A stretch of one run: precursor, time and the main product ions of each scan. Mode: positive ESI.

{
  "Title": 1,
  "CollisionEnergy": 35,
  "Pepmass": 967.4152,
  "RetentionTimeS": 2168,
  "mz": [408.439, 833.399, 869.547, 903.064, 923.364],
  "rel": [85, 29, 24, 67, 100]
}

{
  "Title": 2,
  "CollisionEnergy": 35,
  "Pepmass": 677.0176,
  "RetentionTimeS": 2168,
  "mz": [406.488, 525.464, 565.085, 578.059, 620.736, 661.915],
  "rel": [36, 13, 100, 24, 36, 57]
}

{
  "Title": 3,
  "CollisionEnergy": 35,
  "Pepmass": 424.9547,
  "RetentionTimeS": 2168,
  "mz": [243.191, 295.291, 322.123, 327.056, 379.162, 406.376, 407.262, 408.117, 410.470, 415.790],
  "rel": [59, 25, 30, 34, 100, 31, 48, 27, 29, 29]
}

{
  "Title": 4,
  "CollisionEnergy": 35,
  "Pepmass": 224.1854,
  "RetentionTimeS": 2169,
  "mz": [117.136, 153.816, 164.968, 174.998, 179.932, 182.936, 188.770, 196.039, 206.151, 207.253],
  "rel": [2, 2, 5, 2, 3, 100, 4, 14, 4, 65]
}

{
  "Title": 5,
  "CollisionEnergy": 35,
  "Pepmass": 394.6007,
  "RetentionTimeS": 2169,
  "mz": [213.176, 277.979, 283.128, 304.352, 349.329, 353.269, 359.298, 373.732, 375.949, 377.117],
  "rel": [24, 88, 35, 22, 100, 43, 16, 32, 37, 95]
}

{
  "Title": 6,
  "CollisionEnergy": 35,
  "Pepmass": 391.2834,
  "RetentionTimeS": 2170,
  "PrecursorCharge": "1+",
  "mz": [148.975, 149.917, 166.841, 167.983, 259.989, 278.972, 279.859, 329.359, 361.226, 374.840],
  "rel": [100, 39, 36, 8, 16, 37, 33, 11, 6, 11]
}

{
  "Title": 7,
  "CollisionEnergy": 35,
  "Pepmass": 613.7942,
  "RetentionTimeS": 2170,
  "mz": [427.459, 455.152, 541.225, 557.018, 557.805, 566.683, 591.542, 592.747, 595.150, 604.510],
  "rel": [26, 60, 34, 61, 39, 52, 100, 26, 36, 25]
}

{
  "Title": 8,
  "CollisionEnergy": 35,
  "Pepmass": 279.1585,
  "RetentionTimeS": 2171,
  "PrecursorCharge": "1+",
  "mz": [148.956, 167.082, 204.875, 217.260, 233.044, 237.871, 251.966, 256.078, 258.853, 260.998],
  "rel": [18, 10, 100, 2, 5, 4, 2, 5, 2, 14]
}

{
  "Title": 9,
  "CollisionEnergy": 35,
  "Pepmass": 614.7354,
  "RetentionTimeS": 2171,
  "mz": [587.076, 595.781],
  "rel": [100, 23]
}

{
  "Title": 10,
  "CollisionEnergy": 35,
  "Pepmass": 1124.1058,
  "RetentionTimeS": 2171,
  "mz": [990.966, 1079.448, 1091.749, 1106.575, 1118.609],
  "rel": [16, 12, 100, 14, 9]
}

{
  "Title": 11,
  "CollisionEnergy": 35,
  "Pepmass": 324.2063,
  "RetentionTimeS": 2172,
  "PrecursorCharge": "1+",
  "mz": [212.166, 268.176],
  "rel": [4, 100]
}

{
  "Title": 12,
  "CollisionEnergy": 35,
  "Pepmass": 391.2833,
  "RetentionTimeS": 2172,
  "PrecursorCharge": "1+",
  "mz": [149.022, 149.943, 166.947, 278.933, 280.064, 293.360, 329.085, 351.060, 356.113, 374.157],
  "rel": [100, 94, 44, 66, 76, 26, 18, 54, 35, 38]
}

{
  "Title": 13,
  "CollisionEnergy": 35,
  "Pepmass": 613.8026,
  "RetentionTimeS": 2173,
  "mz": [357.278, 431.316, 567.039, 590.267],
  "rel": [10, 31, 16, 100]
}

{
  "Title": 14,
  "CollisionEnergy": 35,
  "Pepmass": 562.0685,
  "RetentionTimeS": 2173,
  "mz": [198.001, 237.268],
  "rel": [23, 100]
}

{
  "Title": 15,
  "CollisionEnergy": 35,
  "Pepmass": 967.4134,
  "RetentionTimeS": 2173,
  "mz": [895.345, 949.447, 954.354],
  "rel": [43, 70, 100]
}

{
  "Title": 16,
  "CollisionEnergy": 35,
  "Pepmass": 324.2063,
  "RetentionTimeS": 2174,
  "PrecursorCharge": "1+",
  "mz": [211.986, 268.225],
  "rel": [3, 100]
}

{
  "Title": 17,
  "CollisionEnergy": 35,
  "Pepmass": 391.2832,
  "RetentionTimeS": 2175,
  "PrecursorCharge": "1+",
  "mz": [149.005, 150.062, 166.886, 168.140, 189.775, 279.143, 280.043, 311.011, 351.020, 374.274],
  "rel": [100, 33, 48, 21, 6, 61, 54, 11, 8, 32]
}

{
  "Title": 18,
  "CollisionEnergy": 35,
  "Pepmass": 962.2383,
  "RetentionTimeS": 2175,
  "mz": [330.994],
  "rel": [100]
}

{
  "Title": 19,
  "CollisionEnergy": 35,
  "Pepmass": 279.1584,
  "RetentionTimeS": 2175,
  "mz": [100.958, 149.003, 166.884, 204.239, 204.952, 215.141, 220.940, 233.022, 238.213, 261.117],
  "rel": [2, 12, 7, 7, 100, 2, 2, 5, 2, 21]
}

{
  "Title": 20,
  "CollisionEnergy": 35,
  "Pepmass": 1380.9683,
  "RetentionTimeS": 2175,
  "mz": [395.949, 832.983],
  "rel": [100, 88]
}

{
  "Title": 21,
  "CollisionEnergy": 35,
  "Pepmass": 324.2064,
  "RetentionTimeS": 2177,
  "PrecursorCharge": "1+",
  "mz": [212.099, 268.128],
  "rel": [3, 100]
}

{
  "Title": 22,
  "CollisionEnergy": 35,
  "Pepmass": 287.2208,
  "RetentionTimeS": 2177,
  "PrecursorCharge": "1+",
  "mz": [124.871, 163.009, 165.155, 174.944, 225.143, 226.987, 244.179, 246.041, 251.074, 269.025],
  "rel": [14, 9, 11, 12, 18, 18, 14, 43, 13, 100]
}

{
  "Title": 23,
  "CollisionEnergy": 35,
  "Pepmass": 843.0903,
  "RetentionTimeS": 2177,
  "mz": [267.704, 297.275, 366.948, 556.290, 694.853, 781.960, 790.599],
  "rel": [100, 32, 24, 50, 35, 61, 53]
}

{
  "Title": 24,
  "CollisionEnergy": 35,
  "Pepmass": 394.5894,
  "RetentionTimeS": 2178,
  "mz": [185.056, 248.080, 302.348, 346.873, 358.098, 363.918, 376.745, 377.703],
  "rel": [52, 95, 19, 43, 39, 48, 100, 35]
}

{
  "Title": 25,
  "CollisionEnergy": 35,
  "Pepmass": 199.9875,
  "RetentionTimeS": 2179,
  "mz": [83.101, 122.082, 138.080, 140.129, 158.842, 172.209, 179.082, 181.904],
  "rel": [1, 2, 1, 1, 100, 2, 2, 2]
}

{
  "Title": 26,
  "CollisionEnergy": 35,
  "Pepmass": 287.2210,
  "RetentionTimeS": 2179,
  "mz": [203.040, 211.125, 222.915, 225.028, 227.174, 241.132, 242.145, 243.050, 246.107, 269.222],
  "rel": [23, 14, 24, 32, 15, 21, 18, 14, 24, 100]
}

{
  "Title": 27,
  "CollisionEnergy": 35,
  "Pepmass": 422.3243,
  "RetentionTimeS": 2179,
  "mz": [226.056, 274.155, 371.458, 375.848, 377.094, 379.938, 391.121, 403.085, 404.382, 414.695],
  "rel": [12, 11, 10, 30, 21, 11, 100, 16, 13, 11]
}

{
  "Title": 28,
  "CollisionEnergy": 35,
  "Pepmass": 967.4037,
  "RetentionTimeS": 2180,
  "mz": [631.046, 659.368, 861.854, 909.713],
  "rel": [100, 75, 35, 46]
}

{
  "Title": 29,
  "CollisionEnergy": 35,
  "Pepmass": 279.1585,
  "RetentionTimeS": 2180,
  "mz": [81.083, 147.104, 204.769, 232.917, 237.108, 251.287, 261.147],
  "rel": [4, 3, 100, 5, 7, 9, 18]
}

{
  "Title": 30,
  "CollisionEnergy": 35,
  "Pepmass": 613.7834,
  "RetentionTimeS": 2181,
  "mz": [266.977, 353.112, 404.087, 490.099, 567.290, 577.048, 582.763, 595.560, 596.671, 601.782],
  "rel": [18, 15, 100, 58, 49, 14, 22, 28, 35, 21]
}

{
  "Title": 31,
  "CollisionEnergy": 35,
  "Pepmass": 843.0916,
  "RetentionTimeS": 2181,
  "mz": [509.023, 796.434, 797.077, 801.442, 804.754, 825.236, 827.022],
  "rel": [65, 16, 46, 87, 27, 100, 74]
}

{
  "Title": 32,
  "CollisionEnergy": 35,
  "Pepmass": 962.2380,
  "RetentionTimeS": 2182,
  "mz": [890.523, 906.135, 919.263, 943.392],
  "rel": [43, 100, 52, 30]
}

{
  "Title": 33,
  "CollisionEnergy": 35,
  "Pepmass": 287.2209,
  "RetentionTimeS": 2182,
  "mz": [174.936, 177.073, 198.993, 224.149, 225.116, 232.245, 241.142, 269.202],
  "rel": [9, 5, 18, 5, 3, 9, 16, 100]
}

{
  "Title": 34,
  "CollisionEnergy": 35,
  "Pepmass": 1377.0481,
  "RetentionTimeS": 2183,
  "mz": [437.195, 1138.798],
  "rel": [54, 100]
}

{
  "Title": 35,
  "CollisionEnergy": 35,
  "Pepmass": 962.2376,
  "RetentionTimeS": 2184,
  "mz": [283.562, 476.288],
  "rel": [100, 81]
}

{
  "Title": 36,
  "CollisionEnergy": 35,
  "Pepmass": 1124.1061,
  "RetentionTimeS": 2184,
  "mz": [419.884, 781.259, 851.325, 991.943, 1108.532],
  "rel": [60, 100, 20, 30, 21]
}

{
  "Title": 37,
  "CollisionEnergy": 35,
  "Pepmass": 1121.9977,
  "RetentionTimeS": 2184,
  "mz": [565.985, 778.221, 789.950, 878.033, 879.289, 889.932, 990.005, 991.106, 994.274, 1075.642],
  "rel": [20, 41, 18, 16, 15, 52, 100, 21, 12, 10]
}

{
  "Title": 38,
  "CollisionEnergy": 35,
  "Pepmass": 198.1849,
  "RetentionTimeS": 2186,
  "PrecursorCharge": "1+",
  "mz": [82.885, 96.908, 107.014, 110.952, 114.049, 121.080, 125.119, 128.048, 142.092, 156.963],
  "rel": [57, 100, 36, 47, 29, 63, 78, 33, 33, 88]
}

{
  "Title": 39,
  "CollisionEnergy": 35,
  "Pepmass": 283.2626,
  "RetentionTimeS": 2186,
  "mz": [125.032, 133.119, 135.137, 148.941, 213.106, 223.097, 241.017, 242.070, 247.216, 265.184],
  "rel": [3, 7, 7, 2, 5, 5, 3, 8, 35, 100]
}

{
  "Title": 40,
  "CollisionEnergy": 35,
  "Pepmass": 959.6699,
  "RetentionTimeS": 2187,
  "mz": [263.222, 621.116, 829.404, 862.172, 904.961, 940.343],
  "rel": [100, 72, 83, 55, 35, 43]
}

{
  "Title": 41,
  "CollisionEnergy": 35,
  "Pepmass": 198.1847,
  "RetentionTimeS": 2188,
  "mz": [69.008, 83.013, 92.992, 94.999, 97.048, 107.014, 121.068, 128.107, 156.826, 179.967],
  "rel": [36, 82, 26, 45, 52, 48, 100, 27, 57, 28]
}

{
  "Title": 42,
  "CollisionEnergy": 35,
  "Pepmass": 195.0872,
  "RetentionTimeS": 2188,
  "mz": [88.988, 132.933, 137.978, 138.888, 150.847, 153.891, 162.835, 177.044, 181.166],
  "rel": [5, 10, 100, 1, 3, 12, 4, 12, 2]
}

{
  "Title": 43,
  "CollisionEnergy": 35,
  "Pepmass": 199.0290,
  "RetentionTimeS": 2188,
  "mz": [82.954, 96.984, 100.031, 107.062, 111.043, 114.040, 120.912, 124.943, 157.943, 181.101],
  "rel": [8, 16, 7, 14, 16, 9, 8, 8, 100, 41]
}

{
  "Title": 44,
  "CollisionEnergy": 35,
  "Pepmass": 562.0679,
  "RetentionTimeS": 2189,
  "mz": [346.116, 414.728, 502.943, 519.081, 526.345, 528.442, 543.721, 562.066],
  "rel": [11, 44, 26, 38, 76, 50, 100, 36]
}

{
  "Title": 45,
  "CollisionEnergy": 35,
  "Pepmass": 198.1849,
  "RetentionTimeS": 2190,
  "mz": [68.988, 83.004, 94.964, 97.063, 107.061, 108.961, 111.037, 121.000, 156.882, 180.072],
  "rel": [53, 100, 49, 80, 45, 29, 47, 42, 62, 55]
}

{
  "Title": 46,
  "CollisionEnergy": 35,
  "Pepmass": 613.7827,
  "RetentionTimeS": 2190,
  "mz": [218.962, 415.431, 523.370, 551.240, 571.083],
  "rel": [25, 49, 11, 100, 58]
}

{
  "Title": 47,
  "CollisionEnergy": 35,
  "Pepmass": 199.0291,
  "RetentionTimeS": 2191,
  "mz": [72.054, 83.071, 94.957, 97.050, 99.993, 106.979, 110.993, 120.970, 157.934, 180.953],
  "rel": [5, 15, 5, 11, 6, 5, 13, 6, 100, 21]
}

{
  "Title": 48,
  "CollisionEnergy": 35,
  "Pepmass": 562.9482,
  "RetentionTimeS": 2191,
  "mz": [458.207, 465.474, 489.308, 518.920, 521.617, 540.223, 544.603],
  "rel": [8, 47, 44, 18, 16, 48, 100]
}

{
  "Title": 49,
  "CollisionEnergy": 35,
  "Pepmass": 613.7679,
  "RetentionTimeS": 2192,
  "mz": [415.312, 454.943, 493.004, 538.905, 542.311, 567.275, 595.680, 596.291, 599.258, 600.543],
  "rel": [71, 53, 19, 36, 12, 100, 31, 33, 72, 44]
}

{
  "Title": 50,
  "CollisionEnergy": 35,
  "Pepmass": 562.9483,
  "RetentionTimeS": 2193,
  "mz": [264.025, 474.325, 483.030, 517.603, 544.964],
  "rel": [50, 19, 11, 100, 27]
}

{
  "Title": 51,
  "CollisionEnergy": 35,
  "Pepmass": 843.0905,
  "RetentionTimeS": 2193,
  "mz": [434.866, 759.760, 768.577, 770.359, 781.216, 782.973, 824.851, 825.584, 827.222],
  "rel": [8, 31, 41, 66, 100, 11, 65, 17, 14]
}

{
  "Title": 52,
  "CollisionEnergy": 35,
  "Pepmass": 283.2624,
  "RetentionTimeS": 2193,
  "mz": [93.086, 120.974, 168.861, 176.975, 213.160, 241.298, 242.004, 247.269, 248.307, 265.030],
  "rel": [23, 14, 22, 15, 33, 13, 21, 48, 14, 100]
}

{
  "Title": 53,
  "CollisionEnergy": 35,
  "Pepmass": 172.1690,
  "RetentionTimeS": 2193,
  "mz": [83.972, 89.862, 126.115, 129.148, 130.082, 130.960, 136.070, 154.153],
  "rel": [29, 6, 6, 10, 29, 100, 10, 37]
}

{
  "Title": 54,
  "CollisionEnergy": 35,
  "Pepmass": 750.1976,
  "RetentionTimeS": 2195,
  "mz": [275.446, 566.673, 734.556],
  "rel": [50, 69, 100]
}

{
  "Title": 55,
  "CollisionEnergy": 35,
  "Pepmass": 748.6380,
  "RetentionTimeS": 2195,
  "mz": [442.581, 623.554],
  "rel": [100, 47]
}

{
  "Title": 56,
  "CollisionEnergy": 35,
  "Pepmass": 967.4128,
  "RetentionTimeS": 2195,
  "mz": [832.868, 921.455, 924.771, 939.154, 958.750],
  "rel": [56, 41, 21, 67, 100]
}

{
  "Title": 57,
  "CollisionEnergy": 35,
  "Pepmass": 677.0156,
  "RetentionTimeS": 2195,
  "mz": [565.982, 571.483, 628.080, 630.442, 631.269, 646.628, 653.664, 659.122, 659.794, 667.177],
  "rel": [31, 31, 100, 68, 28, 35, 72, 97, 27, 51]
}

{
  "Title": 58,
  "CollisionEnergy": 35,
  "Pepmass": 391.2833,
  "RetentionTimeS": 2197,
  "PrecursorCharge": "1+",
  "mz": [148.860, 149.961, 166.928, 167.982, 261.988, 278.767, 279.904, 351.237, 355.881, 368.763],
  "rel": [100, 75, 51, 35, 10, 31, 49, 13, 10, 10]
}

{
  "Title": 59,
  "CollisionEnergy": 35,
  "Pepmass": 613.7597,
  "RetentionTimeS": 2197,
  "mz": [594.929],
  "rel": [100]
}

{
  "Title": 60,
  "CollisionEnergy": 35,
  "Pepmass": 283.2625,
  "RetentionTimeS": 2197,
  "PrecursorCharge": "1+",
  "mz": [123.001, 134.983, 151.072, 191.225, 195.144, 241.200, 242.075, 247.147, 255.253, 265.239],
  "rel": [5, 13, 6, 5, 18, 11, 8, 16, 6, 100]
}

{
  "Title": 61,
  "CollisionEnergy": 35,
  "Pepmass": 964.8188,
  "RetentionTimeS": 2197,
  "mz": [509.087, 919.468, 947.051],
  "rel": [86, 100, 38]
}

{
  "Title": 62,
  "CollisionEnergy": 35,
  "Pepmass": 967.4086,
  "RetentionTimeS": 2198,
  "mz": [484.804, 571.493],
  "rel": [73, 100]
}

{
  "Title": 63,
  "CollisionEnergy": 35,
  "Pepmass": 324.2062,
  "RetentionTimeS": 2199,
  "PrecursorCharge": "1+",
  "mz": [212.119, 268.163],
  "rel": [4, 100]
}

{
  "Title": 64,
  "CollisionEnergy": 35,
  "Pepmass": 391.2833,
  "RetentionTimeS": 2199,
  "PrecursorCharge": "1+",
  "mz": [149.003, 150.071, 166.984, 167.797, 260.846, 279.046, 280.028, 342.933, 363.288, 374.189],
  "rel": [100, 49, 26, 14, 15, 13, 43, 7, 9, 16]
}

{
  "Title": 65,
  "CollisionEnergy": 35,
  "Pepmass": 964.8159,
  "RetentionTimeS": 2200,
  "mz": [955.734],
  "rel": [100]
}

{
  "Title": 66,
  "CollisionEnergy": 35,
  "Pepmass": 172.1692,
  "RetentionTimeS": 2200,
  "mz": [92.934, 126.095, 131.977, 134.033, 151.025, 154.024, 155.144],
  "rel": [7, 23, 3, 5, 5, 100, 7]
}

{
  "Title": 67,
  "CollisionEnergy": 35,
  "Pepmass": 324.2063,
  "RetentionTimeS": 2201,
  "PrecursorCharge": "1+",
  "mz": [212.056, 268.148],
  "rel": [3, 100]
}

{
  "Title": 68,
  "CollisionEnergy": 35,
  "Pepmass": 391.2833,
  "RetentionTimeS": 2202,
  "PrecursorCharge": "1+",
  "mz": [148.995, 150.082, 168.192, 279.276, 280.091, 316.075, 350.766, 364.377, 374.958, 377.100],
  "rel": [100, 37, 10, 17, 78, 8, 14, 11, 18, 16]
}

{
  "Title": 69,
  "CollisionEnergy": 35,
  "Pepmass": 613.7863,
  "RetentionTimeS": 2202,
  "mz": [294.265, 307.078, 481.523, 521.776, 549.030, 567.568, 596.421],
  "rel": [69, 41, 23, 21, 100, 87, 66]
}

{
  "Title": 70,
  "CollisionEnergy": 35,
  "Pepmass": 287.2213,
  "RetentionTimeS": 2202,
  "mz": [106.891, 173.106, 174.976, 186.978, 198.842, 225.034, 227.173, 245.934, 259.214, 269.189],
  "rel": [8, 8, 22, 7, 11, 23, 16, 17, 14, 100]
}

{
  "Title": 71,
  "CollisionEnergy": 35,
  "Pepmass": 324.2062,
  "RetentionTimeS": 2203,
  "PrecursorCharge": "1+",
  "mz": [212.148, 268.165],
  "rel": [3, 100]
}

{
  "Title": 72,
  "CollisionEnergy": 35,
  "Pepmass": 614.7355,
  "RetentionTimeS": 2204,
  "mz": [307.284, 319.145, 324.148, 397.940, 415.325, 444.727, 579.277, 597.404, 600.433, 606.170],
  "rel": [90, 41, 13, 37, 37, 34, 13, 100, 47, 69]
}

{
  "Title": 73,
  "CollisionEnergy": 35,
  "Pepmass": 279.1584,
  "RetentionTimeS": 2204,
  "mz": [116.863, 148.986, 166.965, 172.914, 204.248, 204.952, 232.853, 242.909, 248.123, 261.209],
  "rel": [6, 20, 14, 10, 21, 100, 5, 8, 9, 6]
}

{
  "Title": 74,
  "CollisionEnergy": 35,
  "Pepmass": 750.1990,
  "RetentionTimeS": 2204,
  "mz": [258.189, 640.407, 728.364],
  "rel": [71, 75, 100]
}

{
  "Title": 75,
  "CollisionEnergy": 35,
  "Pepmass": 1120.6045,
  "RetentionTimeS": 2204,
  "mz": [646.011, 719.455, 950.604, 1054.822, 1100.064, 1101.825, 1115.710],
  "rel": [100, 31, 33, 49, 72, 51, 49]
}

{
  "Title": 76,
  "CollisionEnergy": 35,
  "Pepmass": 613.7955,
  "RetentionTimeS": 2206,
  "mz": [413.413, 499.672, 542.765, 594.294],
  "rel": [58, 52, 100, 65]
}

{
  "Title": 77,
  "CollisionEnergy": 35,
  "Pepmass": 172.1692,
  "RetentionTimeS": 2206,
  "mz": [130.940, 151.521, 153.973, 159.924],
  "rel": [100, 2, 16, 14]
}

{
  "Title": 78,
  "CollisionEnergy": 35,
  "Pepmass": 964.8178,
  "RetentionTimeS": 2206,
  "mz": [424.371, 906.799, 932.286, 936.577, 946.412, 955.562],
  "rel": [23, 46, 100, 40, 76, 68]
}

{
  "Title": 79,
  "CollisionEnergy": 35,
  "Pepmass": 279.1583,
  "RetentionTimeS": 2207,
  "mz": [149.022, 160.903, 167.062, 207.143, 222.944, 224.857, 233.094, 237.982, 248.991, 261.122],
  "rel": [100, 9, 59, 10, 15, 16, 37, 9, 8, 99]
}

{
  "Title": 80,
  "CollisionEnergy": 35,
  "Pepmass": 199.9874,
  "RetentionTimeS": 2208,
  "mz": [158.834, 176.932],
  "rel": [100, 2]
}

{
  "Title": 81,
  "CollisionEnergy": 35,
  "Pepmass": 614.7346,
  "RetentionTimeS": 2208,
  "mz": [358.926, 399.487, 523.253, 540.785, 573.911, 578.422],
  "rel": [22, 13, 19, 54, 11, 100]
}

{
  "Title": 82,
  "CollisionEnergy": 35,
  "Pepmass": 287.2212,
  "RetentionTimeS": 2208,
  "mz": [88.084, 99.963, 218.102, 225.078, 231.184, 241.162, 245.272, 246.059, 269.074, 278.180],
  "rel": [11, 11, 12, 26, 14, 33, 39, 26, 100, 12]
}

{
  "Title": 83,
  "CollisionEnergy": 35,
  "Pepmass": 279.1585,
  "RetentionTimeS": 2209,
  "mz": [148.958, 162.080, 166.897, 181.079, 204.857, 214.946, 216.994, 233.060, 237.791, 261.134],
  "rel": [16, 2, 10, 4, 100, 1, 2, 2, 3, 4]
}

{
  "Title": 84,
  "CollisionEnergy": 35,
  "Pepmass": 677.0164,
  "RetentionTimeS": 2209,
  "mz": [495.980, 577.412, 636.079, 659.035, 660.414],
  "rel": [47, 11, 64, 100, 39]
}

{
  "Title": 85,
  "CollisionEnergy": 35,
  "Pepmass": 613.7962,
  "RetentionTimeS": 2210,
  "mz": [203.044, 234.286, 415.355, 568.139, 591.639, 594.157, 596.091],
  "rel": [28, 26, 96, 18, 88, 44, 100]
}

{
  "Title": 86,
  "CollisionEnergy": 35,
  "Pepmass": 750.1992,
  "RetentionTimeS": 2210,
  "mz": [422.917, 523.273, 722.115, 731.959],
  "rel": [62, 37, 100, 33]
}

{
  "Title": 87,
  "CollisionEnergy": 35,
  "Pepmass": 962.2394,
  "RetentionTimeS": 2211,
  "mz": [926.863, 929.472],
  "rel": [100, 89]
}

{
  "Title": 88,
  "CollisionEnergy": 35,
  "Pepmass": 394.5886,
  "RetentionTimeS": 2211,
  "mz": [219.111, 220.025, 237.011, 262.325, 286.224, 321.651, 335.157, 365.827, 376.252, 377.263],
  "rel": [71, 34, 18, 50, 23, 30, 16, 19, 37, 100]
}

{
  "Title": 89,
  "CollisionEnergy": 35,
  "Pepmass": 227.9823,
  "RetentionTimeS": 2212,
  "mz": [182.074, 186.889, 209.187, 210.137],
  "rel": [1, 100, 31, 10]
}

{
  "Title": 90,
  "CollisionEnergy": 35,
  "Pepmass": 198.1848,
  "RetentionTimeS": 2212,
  "mz": [82.909, 94.947, 97.035, 107.079, 111.032, 121.033, 128.025, 156.832, 163.088, 180.102],
  "rel": [67, 45, 70, 37, 27, 57, 37, 100, 26, 42]
}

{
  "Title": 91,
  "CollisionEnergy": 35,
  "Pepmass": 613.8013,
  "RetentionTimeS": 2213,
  "mz": [356.120, 367.121, 444.309, 450.307, 534.952, 554.263, 577.857, 596.030, 600.081],
  "rel": [17, 9, 22, 6, 11, 10, 22, 100, 23]
}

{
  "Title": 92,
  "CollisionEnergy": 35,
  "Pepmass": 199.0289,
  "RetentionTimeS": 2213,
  "mz": [68.923, 82.978, 95.077, 97.021, 111.040, 121.084, 126.146, 157.907, 180.926, 189.927],
  "rel": [5, 11, 12, 11, 17, 7, 5, 100, 41, 7]
}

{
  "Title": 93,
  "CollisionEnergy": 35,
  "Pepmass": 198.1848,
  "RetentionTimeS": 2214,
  "mz": [68.948, 80.921, 82.907, 94.973, 96.932, 107.041, 110.967, 125.000, 156.843, 180.015],
  "rel": [17, 19, 27, 18, 23, 16, 19, 22, 100, 16]
}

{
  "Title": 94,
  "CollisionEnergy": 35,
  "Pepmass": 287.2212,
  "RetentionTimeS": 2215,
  "mz": [132.950, 162.874, 214.220, 225.177, 241.005, 243.883, 245.907, 252.160, 259.143, 269.099],
  "rel": [5, 7, 28, 8, 5, 6, 86, 13, 6, 100]
}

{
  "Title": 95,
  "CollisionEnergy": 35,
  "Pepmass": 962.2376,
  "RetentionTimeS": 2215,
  "mz": [858.694, 877.052, 904.500, 925.762, 944.075],
  "rel": [22, 42, 45, 25, 100]
}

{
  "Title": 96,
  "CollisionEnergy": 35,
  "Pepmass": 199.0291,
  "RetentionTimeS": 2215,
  "mz": [80.913, 82.954, 94.896, 106.997, 110.981, 114.045, 120.951, 122.150, 127.998, 157.895],
  "rel": [8, 14, 9, 11, 8, 6, 10, 6, 11, 100]
}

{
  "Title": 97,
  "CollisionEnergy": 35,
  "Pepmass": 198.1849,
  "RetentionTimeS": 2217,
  "mz": [78.929, 82.897, 95.056, 97.025, 107.057, 111.050, 121.116, 156.863, 163.185, 180.105],
  "rel": [35, 64, 95, 100, 51, 48, 48, 71, 59, 43]
}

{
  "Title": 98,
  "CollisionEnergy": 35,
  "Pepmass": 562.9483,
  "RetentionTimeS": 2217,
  "mz": [432.195, 506.336, 534.936, 542.780, 545.071],
  "rel": [51, 62, 100, 23, 19]
}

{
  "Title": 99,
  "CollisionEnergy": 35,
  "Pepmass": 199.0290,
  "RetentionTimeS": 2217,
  "mz": [93.008, 95.124, 97.016, 99.889, 107.009, 121.076, 128.149, 135.081, 157.864, 181.017],
  "rel": [6, 11, 12, 5, 6, 18, 10, 6, 100, 29]
}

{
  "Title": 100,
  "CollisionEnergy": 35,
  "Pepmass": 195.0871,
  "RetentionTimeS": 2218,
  "mz": [88.924, 133.046, 137.950, 138.832, 151.063, 152.814, 153.932, 162.983, 177.053],
  "rel": [9, 8, 100, 3, 11, 1, 4, 2, 21]
}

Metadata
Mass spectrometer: LTQ-FT (Thermo Fisher Scientific)
Run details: blank injection
Dataset: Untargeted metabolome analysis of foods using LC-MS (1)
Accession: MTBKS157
